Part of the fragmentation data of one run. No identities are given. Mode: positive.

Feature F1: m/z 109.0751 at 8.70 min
strong (>30%): 109.075 109.108
medium (5-30%): 108.012 109.453

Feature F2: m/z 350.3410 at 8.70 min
strong (>30%): 350.343
medium (5-30%): 98.985 111.121 134.088 135.119 149.135 151.096 164.969 168.135 172.093 184.885 189.020 205.090 233.104 235.038 240.116 251.253 259.101 265.104 282.822 292.160 303.302 315.005 322.320 331.142 334.286 348.228 348.331

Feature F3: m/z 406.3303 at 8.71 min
strong (>30%): 109.102 111.113 136.006 143.117 172.090 173.093 177.105 191.068 233.031 262.253 270.256 270.985 293.177 299.677 323.123 324.162 332.189 348.198 355.084 359.320 360.323 362.291 365.129 391.319 404.078 404.258 404.286 406.327

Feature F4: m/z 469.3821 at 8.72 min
strong (>30%): 469.386
medium (5-30%): 162.909 189.026 210.077 236.088 237.107 249.159 255.107 261.115 265.195 266.105 268.113 284.820 291.831 304.366 337.108 388.043 399.174 409.210 412.228 422.206 422.921 431.361 466.549 467.183 467.276 467.471 467.529

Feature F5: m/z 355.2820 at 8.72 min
strong (>30%): 353.349 355.282
medium (5-30%): 96.085 114.088 158.965 164.118 173.083 184.205 196.208 198.053 213.062 221.011 228.080 236.148 269.104 283.177 292.970 293.276 308.875 310.109 310.312 310.347 328.100 331.301 338.335 339.176 353.200

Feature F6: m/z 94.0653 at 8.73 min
strong (>30%): 94.065

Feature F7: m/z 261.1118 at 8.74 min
strong (>30%): 86.059 97.031 99.122 159.061 176.091 177.108 184.097 186.116 188.158 202.104 202.997 203.113 215.965 219.094 220.107 220.140 221.878 225.105 232.904 243.235 244.182 245.127 246.134 259.114 259.194
medium (5-30%): 165.931

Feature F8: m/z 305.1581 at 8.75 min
strong (>30%): 305.159
medium (5-30%): 100.997 107.965 149.092 163.906 182.109 183.109 207.123 212.104 219.827 231.023 239.125 244.844 249.138 257.137 258.120 260.113 265.230 272.165 288.204
weak (<5%): 258.813

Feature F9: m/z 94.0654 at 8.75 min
strong (>30%): 94.065 94.083

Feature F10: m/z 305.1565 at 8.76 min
strong (>30%): 224.167 249.131 305.157
medium (5-30%): 80.947 107.967 136.076 162.905 173.077 184.886 205.093 221.002 224.113 238.081 241.038 262.839 264.111 265.071 285.285 302.205 303.122 303.152 303.215

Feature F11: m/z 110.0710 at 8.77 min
strong (>30%): 110.073
weak (<5%): 98.003

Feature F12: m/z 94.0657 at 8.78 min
strong (>30%): 94.068
medium (5-30%): 93.056

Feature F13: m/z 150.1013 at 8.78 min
strong (>30%): 105.033 107.068 110.080 120.029 124.074 134.072 150.104
medium (5-30%): 80.947

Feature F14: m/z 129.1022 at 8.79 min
strong (>30%): 129.102
medium (5-30%): 88.074

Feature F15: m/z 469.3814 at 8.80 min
strong (>30%): 469.383
medium (5-30%): 130.065 134.967 162.917 163.009 172.098 177.113 188.108 189.080 216.918 224.068 234.825 254.101 261.116 264.094 279.183 284.181 287.361 297.159 324.210 370.224 386.231 424.250 424.746 451.425 454.811 466.336 467.379

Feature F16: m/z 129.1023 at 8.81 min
strong (>30%): 111.058 129.103

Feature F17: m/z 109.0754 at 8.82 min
strong (>30%): 109.077
medium (5-30%): 93.042

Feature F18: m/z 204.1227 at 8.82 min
strong (>30%): 130.087 161.100 204.124
medium (5-30%): 101.060 122.072 124.088 144.106 147.088 162.116 162.910 164.079 167.839 177.118 178.122 187.071 187.098 202.083
weak (<5%): 163.095

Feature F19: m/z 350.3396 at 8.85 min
strong (>30%): 350.339
medium (5-30%): 85.101 112.121 124.041 135.115 141.068 147.001 151.096 152.043 178.877 181.080 200.135 202.983 205.121 210.184 216.924 227.198 233.083 267.248 269.260 293.153 302.150 304.088 315.298 321.320 327.189 333.294 334.316

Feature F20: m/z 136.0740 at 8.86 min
strong (>30%): 109.042 136.074

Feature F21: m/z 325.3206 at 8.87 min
strong (>30%): 114.092 116.073 120.985 159.121 205.084 211.177 225.007 261.902 265.259 268.110 285.071 285.289 307.182 323.188 325.321
medium (5-30%): 90.977 203.232 215.892 217.082 265.285 266.138 278.171 279.097 281.300 282.224 283.271 309.203

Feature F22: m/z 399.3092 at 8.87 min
strong (>30%): 397.364 399.311
medium (5-30%): 90.975 107.965 153.109 162.905 186.112 190.906 200.135 215.089 240.132 254.109 257.121 271.284 282.128 284.249 289.922 297.232 352.366 355.193 355.294 356.802 357.272 360.319 379.312 381.324 383.279 397.304

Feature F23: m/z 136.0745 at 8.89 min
strong (>30%): 94.066 122.087 136.076

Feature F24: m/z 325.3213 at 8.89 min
strong (>30%): 90.980 125.135 158.968 163.100 170.103 171.121 179.183 184.886 192.138 211.226 223.126 228.158 231.909 237.131 240.132 243.105 266.125 267.160 284.319 285.144 285.283 286.277 288.198 297.849 308.117 323.141 323.177 325.325

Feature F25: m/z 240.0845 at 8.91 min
strong (>30%): 87.043 129.861 137.096 158.083 158.995 164.077 172.101 173.099 180.083 188.117 198.227 240.086
medium (5-30%): 85.103 105.031 158.104 160.045 163.075 198.246
weak (<5%): 113.844

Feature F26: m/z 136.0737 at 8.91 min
strong (>30%): 136.074
medium (5-30%): 91.054 96.046 109.038 119.063 119.079

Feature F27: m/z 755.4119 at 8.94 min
strong (>30%): 337.105
medium (5-30%): 186.120 212.087 233.168 254.113 313.131 335.192 337.190 338.110 365.138 371.147 413.250 441.294 639.933 753.786
weak (<5%): 133.080 172.095 176.133 230.141 300.108 315.139 337.151 388.320 541.357 611.409 627.367 752.597 753.383

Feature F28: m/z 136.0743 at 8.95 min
strong (>30%): 100.070 110.072 136.078
medium (5-30%): 94.065 119.057

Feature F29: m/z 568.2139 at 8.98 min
strong (>30%): 337.105
medium (5-30%): 124.090 172.098 178.999 188.097 226.950 227.213 233.067 250.173 252.130 252.879 254.101 255.104 256.152 267.157 274.192 276.138 285.268 286.276 321.175 336.216 337.153 338.109 339.113 342.773 366.134 565.257 565.347

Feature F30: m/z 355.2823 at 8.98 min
strong (>30%): 355.282
medium (5-30%): 114.860 143.125 149.140 163.082 184.197 187.084 224.071 238.108 239.162 240.082 249.259 270.096 271.129 277.266 282.297 283.274 284.295 292.299 297.300 309.290 313.162 320.178 337.306 338.333 353.258 353.346 353.370

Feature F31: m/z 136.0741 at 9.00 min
strong (>30%): 119.066 120.059 122.080

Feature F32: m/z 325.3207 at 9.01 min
strong (>30%): 90.979 98.105 101.067 111.121 158.966 167.039 173.101 196.113 206.785 209.012 219.179 223.102 225.189 239.144 243.883 264.075 269.257 279.904 285.275 285.816 306.120 309.213 322.391 323.201 323.220 325.322
medium (5-30%): 323.145 323.216

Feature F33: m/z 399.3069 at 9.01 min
strong (>30%): 177.174 186.981 207.082 399.308
medium (5-30%): 87.042 116.080 158.097 162.902 173.072 194.081 227.066 233.076 254.107 269.143 312.997 325.074 330.246 331.092 339.120 351.202 351.336 380.354 381.374 394.105 397.158 397.257 397.293 397.341

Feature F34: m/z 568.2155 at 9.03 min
strong (>30%): 172.097 254.100 337.103
medium (5-30%): 177.108 226.108 226.958 234.959 252.132 255.113 261.002 277.246 288.032 294.956 323.184 328.287 337.163 338.106 352.806 361.202 406.007 410.377 442.992 502.398 552.478 565.371 565.482 566.294 566.414

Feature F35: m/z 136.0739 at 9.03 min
strong (>30%): 119.063 136.074

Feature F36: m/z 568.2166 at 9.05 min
strong (>30%): 337.106 338.108
medium (5-30%): 142.939 158.963 164.923 169.062 172.095 177.010 190.905 203.796 207.096 208.110 213.116 226.949 254.099 254.154 255.081 256.119 285.097 307.014 338.176 353.239 365.148 366.153 371.166 519.176 564.978 565.357

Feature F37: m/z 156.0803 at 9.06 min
strong (>30%): 156.081
medium (5-30%): 140.115

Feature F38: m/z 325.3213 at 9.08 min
strong (>30%): 90.979 167.080 259.088 266.115 285.121 285.188 285.283 310.193 323.190 325.322
medium (5-30%): 113.132 123.038 140.045 161.015 184.888 191.073 223.129 261.889 267.141 268.113 283.271 298.120 307.077 307.154

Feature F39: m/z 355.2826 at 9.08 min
strong (>30%): 353.353 355.280
medium (5-30%): 77.018 101.059 113.098 113.128 172.099 188.038 217.075 221.014 229.135 249.196 249.266 262.736 263.239 271.261 293.017 299.168 308.054 310.824 311.045 311.181 332.008 337.278 353.120 353.161 353.269 353.299

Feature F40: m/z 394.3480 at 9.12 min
strong (>30%): 394.346
medium (5-30%): 93.065 112.111 158.968 168.035 172.095 183.151 195.122 224.074 226.949 227.201 231.204 250.268 254.105 279.120 281.096 318.154 318.320 323.248 335.171 337.105 349.178 350.242 350.349 367.204 377.331 378.340 391.064

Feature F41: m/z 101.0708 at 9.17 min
strong (>30%): 101.071
medium (5-30%): 98.867

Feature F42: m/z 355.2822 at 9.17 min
strong (>30%): 355.284
medium (5-30%): 125.084 132.986 161.121 172.095 177.110 187.055 190.892 191.172 209.061 252.117 266.118 273.140 274.146 281.180 281.256 282.291 313.662 321.268 321.307 330.741 337.234 339.329 349.234 353.228 353.258 353.308 353.355

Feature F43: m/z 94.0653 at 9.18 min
strong (>30%): 94.065

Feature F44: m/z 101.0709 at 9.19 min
strong (>30%): 101.073
medium (5-30%): 86.841
weak (<5%): 84.528

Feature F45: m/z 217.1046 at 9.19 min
strong (>30%): 217.105
medium (5-30%): 80.945 82.943 90.956 108.039 146.922 157.071 158.079 159.091 178.120 181.064 215.156
weak (<5%): 174.112 175.068

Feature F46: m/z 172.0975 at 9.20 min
strong (>30%): 87.044 112.096 123.080 164.034 172.099

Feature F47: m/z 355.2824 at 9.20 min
strong (>30%): 355.283
medium (5-30%): 90.979 99.076 123.091 158.963 197.139 203.051 204.095 213.001 213.195 217.085 218.920 226.156 226.255 241.177 242.850 259.126 273.147 285.816 290.819 294.029 309.288 336.252 337.102 338.348 353.202 353.268 353.357

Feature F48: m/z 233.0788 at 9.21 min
strong (>30%): 172.097 173.101 233.081
medium (5-30%): 158.082 158.890 173.075 174.102 190.129 190.900 208.920

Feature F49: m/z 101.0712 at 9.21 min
strong (>30%): 101.071
medium (5-30%): 87.428

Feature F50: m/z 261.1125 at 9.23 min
strong (>30%): 80.945 98.957 100.074 116.970 148.127 158.081 164.148 175.131 177.097 183.100 186.107 191.139 191.934 203.090 203.121 204.123 207.861 218.144 219.111 223.081 229.099 259.116 259.216
medium (5-30%): 229.273

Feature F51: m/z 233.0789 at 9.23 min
strong (>30%): 233.079
medium (5-30%): 80.947 86.100 87.045 122.067 130.087 151.032 157.090 158.079 160.108 165.007 172.095 174.107 177.089 190.038 190.902 191.122 193.098 193.170 216.119
weak (<5%): 109.110 218.138

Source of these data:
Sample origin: Homo sapiens
Instrument: maXis (Bruker Daltonics maXis series)
Preparation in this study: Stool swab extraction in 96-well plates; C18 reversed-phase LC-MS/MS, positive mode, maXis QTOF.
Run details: material: human stool
Project: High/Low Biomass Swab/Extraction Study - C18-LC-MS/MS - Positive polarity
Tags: HighBiomass, LowBiomass
